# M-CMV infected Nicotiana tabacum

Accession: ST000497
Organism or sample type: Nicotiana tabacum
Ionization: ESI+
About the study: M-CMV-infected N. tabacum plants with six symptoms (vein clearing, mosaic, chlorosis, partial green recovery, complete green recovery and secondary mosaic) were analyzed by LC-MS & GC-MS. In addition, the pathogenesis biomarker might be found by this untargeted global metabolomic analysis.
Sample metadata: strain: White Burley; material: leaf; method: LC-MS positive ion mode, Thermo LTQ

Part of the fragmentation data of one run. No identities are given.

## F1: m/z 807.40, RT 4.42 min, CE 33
448.30=2
490.43=2
492.43=3
522.44=7
595.43=2
613.45=41
643.45=1
645.46=100
652.41=4
684.48=20
775.41=52

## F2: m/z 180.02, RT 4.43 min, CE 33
97.87=1
118.94=1
120.94=1
122.95=2
131.02=1
132.00=25
132.92=99
133.97=73
135.08=13
136.01=1
137.01=3
138.07=2
144.97=2
146.92=4
148.08=5
150.10=1
151.07=6
152.04=3
159.93=1
160.91=11
162.06=13
162.98=100
166.03=2
180.16=2

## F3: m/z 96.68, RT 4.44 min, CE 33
68.74=2
96.96=100

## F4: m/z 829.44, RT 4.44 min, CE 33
753.53=2
797.45=100
798.47=31

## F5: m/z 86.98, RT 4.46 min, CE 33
68.98=2
86.90=100

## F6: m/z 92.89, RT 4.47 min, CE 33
60.88=34
63.99=1
74.06=1
90.74=1
92.84=100

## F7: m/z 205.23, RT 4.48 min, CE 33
86.95=2
148.95=6
159.08=1
169.20=10
170.08=26
172.93=2
174.09=1
186.11=49
187.00=100
187.95=7

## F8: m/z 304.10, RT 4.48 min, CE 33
111.05=1
199.12=21
267.09=1
269.19=1
271.08=1
271.99=1
273.03=1
285.25=5
286.31=26
287.02=100

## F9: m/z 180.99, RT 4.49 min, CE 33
132.04=8
133.04=74
134.07=100
135.09=22
147.91=2
148.83=8
151.99=1
153.12=1
160.96=2
162.07=6
163.04=52
164.12=3
179.06=1

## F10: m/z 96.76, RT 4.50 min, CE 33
95.80=100
96.87=58

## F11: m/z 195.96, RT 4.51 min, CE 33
133.15=1
134.03=3
135.07=3
149.05=2
163.21=28
163.98=100
167.02=2
177.04=14
178.05=7
179.03=5
181.31=2
181.97=4

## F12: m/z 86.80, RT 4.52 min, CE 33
68.92=1
69.91=1
86.82=100

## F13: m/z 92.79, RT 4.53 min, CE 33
60.85=22
92.85=100

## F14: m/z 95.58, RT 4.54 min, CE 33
94.93=50
95.94=100

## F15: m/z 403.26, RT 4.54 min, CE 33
190.12=19
191.18=2
208.01=4
216.14=9
217.17=2
233.22=5
234.14=66
235.16=6
312.17=1
313.27=17
314.32=3
339.30=3
356.43=8
357.29=65
358.30=14
359.32=28
360.35=4
384.33=15
385.24=100
386.37=21

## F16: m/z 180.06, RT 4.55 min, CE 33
123.19=1
131.18=2
132.00=24
133.07=100
133.98=79
134.94=14
135.97=1
136.99=1
145.04=1
147.00=2
148.01=5
149.05=1
151.13=6
152.16=4
153.04=1
161.08=10
162.08=18
163.10=98
165.93=1
180.09=3

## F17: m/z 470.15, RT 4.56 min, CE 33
453.42=100

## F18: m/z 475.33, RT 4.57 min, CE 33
199.02=6
238.76=6
299.25=6
301.40=20
308.56=13
309.42=18
330.97=9
346.22=9
347.40=61
368.37=8
384.23=12
393.18=12
398.10=13
405.49=37
406.35=7
410.34=6
425.56=6
428.31=16
430.26=7
431.32=39
432.46=19
439.07=10
442.84=17
456.83=65
457.58=100
458.55=54
459.55=21
462.24=19

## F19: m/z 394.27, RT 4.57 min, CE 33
134.99=1
191.13=10
209.21=85
377.16=100

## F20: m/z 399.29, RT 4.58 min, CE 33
198.26=100
207.96=9
211.27=10
231.10=9
244.36=8
249.20=10
260.44=11
272.25=40
281.25=16
293.29=15
300.45=9
309.33=36
310.21=21
315.28=9
323.35=9
325.38=16
338.69=15
339.41=43
342.82=14
352.06=12
353.33=18
354.28=13
355.46=22
362.91=10
366.38=24
380.49=55
381.34=39
388.77=11

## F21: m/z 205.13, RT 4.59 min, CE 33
148.92=7
168.96=8
169.92=24
171.89=1
172.90=3
173.97=1
186.09=46
187.12=100
188.12=5

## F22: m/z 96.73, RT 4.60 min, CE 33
95.91=100
96.91=51

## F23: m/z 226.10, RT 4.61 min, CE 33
209.09=100

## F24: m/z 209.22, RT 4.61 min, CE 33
132.93=30
133.97=100
135.00=54
135.99=8

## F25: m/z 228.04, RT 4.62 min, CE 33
210.14=100
211.15=3

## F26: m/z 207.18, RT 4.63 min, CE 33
131.97=16
132.95=100
134.00=50
135.08=5
136.04=1
179.06=4
180.24=2

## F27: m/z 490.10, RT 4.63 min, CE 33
473.33=100

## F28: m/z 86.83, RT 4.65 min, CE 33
56.93=1
68.83=1
70.09=1
86.78=100

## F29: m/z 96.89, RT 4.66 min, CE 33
68.96=1
96.81=100

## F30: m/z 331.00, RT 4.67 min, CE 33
105.07=2
121.93=9
134.04=6
135.04=3
152.64=2
164.17=2
192.00=3
194.04=5
252.34=2
253.07=5
257.15=8
264.25=6
265.33=3
266.32=7
267.35=3
268.39=3
271.16=4
284.26=10
285.43=6
286.16=2
288.46=3
295.17=19
297.22=3
298.21=26
299.19=9
312.40=37
313.32=100
314.26=33

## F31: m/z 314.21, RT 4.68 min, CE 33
133.10=8
133.92=41
134.95=59
191.26=10
192.02=100
193.11=41
194.18=2
254.31=1
281.21=1
282.28=4
296.12=1

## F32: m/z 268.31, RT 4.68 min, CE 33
170.10=5
171.05=12
172.16=10
173.08=9
223.06=6
224.10=10
225.32=19
226.12=23
227.24=12
235.21=8
237.27=10
238.25=12
239.27=10
240.31=26
241.28=19
242.40=6
247.48=4
248.36=22
249.23=59
250.27=85
251.22=89
252.25=100
253.21=61
254.27=7
263.23=6
264.27=41
265.31=54
266.26=6

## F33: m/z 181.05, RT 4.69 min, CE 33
132.03=7
133.05=69
134.01=100
135.05=19
148.04=1
148.96=8
151.94=2
161.02=2
162.07=6
163.07=36
164.10=4
181.04=1

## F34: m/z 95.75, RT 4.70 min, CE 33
94.93=42
95.94=100

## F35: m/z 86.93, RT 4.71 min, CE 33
68.88=1
86.93=100

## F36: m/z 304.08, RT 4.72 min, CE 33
111.06=2
199.07=17
258.15=1
272.11=1
285.44=6
286.87=100

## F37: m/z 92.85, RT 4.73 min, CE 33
53.98=1
59.67=1
60.97=39
92.78=100

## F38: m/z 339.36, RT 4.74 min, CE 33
180.19=6
216.23=6
241.46=11
242.28=10
257.23=10
258.26=15
259.24=10
260.20=10
274.33=6
275.27=10
276.39=15
277.41=11
283.26=6
284.32=12
285.26=11
293.26=13
301.36=21
302.32=83
303.35=90
304.44=7
307.22=6
308.37=57
309.31=67
310.26=9
319.48=18
320.59=80
321.39=100
322.39=10

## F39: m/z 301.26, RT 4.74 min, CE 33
133.08=3
134.10=4
135.07=3
170.99=5
217.06=2
223.91=1
229.13=3
230.15=2
237.10=2
243.32=2
245.04=39
246.18=4
247.18=9
248.38=3
255.08=5
256.14=3
265.10=100
266.19=21
268.08=10
269.29=7
270.16=2
272.32=3
281.30=3
282.46=14
283.29=46
284.32=9
285.76=3
286.90=3

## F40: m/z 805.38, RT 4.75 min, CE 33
325.42=2
357.29=2
458.46=1
487.42=2
490.42=3
519.34=1
611.36=76
641.53=2
643.33=100
737.37=1
755.61=1
771.45=2
772.69=16
773.44=88

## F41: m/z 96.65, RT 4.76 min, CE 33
95.90=100
97.03=78

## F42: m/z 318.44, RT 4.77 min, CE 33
256.35=100
257.39=16
300.38=10
301.43=2

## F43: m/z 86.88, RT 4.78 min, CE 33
68.98=2
86.87=100

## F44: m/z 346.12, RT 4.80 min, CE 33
109.09=2
155.14=28
172.90=100
195.08=3
212.46=2
213.09=14
235.11=1
239.24=1
257.34=3
275.22=49
293.22=61
300.49=1
309.39=2
310.99=51
327.31=1
328.39=5
329.28=2

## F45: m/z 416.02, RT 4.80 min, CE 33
119.03=10
130.91=2
145.03=1
159.16=7
173.12=6
180.13=1
201.06=54
203.11=13
219.13=54
302.45=3
303.34=1
319.16=2
327.14=4
341.32=2
347.35=1
348.24=2
357.36=2
363.33=1
369.47=4
370.72=3
380.56=5
381.25=15
383.35=2
384.40=4
396.77=5
398.09=100
399.35=3
401.03=1

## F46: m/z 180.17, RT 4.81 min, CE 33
122.98=2
132.03=16
133.03=91
134.03=100
135.13=19
137.09=2
144.90=2
146.86=2
147.91=5
148.90=2
151.04=5
152.02=3
160.02=1
161.01=10
162.22=17
163.00=94
166.05=2
180.03=2

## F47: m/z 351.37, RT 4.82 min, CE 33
194.95=6
235.20=33
236.18=3
253.17=13
263.04=1
281.27=53
282.23=3
315.35=11
316.38=2
319.24=2
332.05=2
333.30=100
334.33=22

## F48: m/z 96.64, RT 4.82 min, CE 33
95.76=100
96.89=52

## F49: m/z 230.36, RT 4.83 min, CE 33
70.90=2
84.97=2
185.02=2
195.15=1
211.16=2
212.20=100
213.22=22

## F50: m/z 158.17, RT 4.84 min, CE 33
56.97=2
83.88=1
90.91=5
101.84=81
102.96=3
115.94=7
125.04=2
129.08=1
138.92=5
140.13=3
141.00=2
142.01=1
158.12=100

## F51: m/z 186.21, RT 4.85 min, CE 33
56.85=71
68.98=1
70.88=100
84.91=67
96.93=1
98.90=9
109.94=5
112.90=5
127.00=1
139.16=2
149.20=2
151.06=1
153.05=2
154.02=2
156.97=2
157.98=2
167.11=17
168.16=10
169.15=18
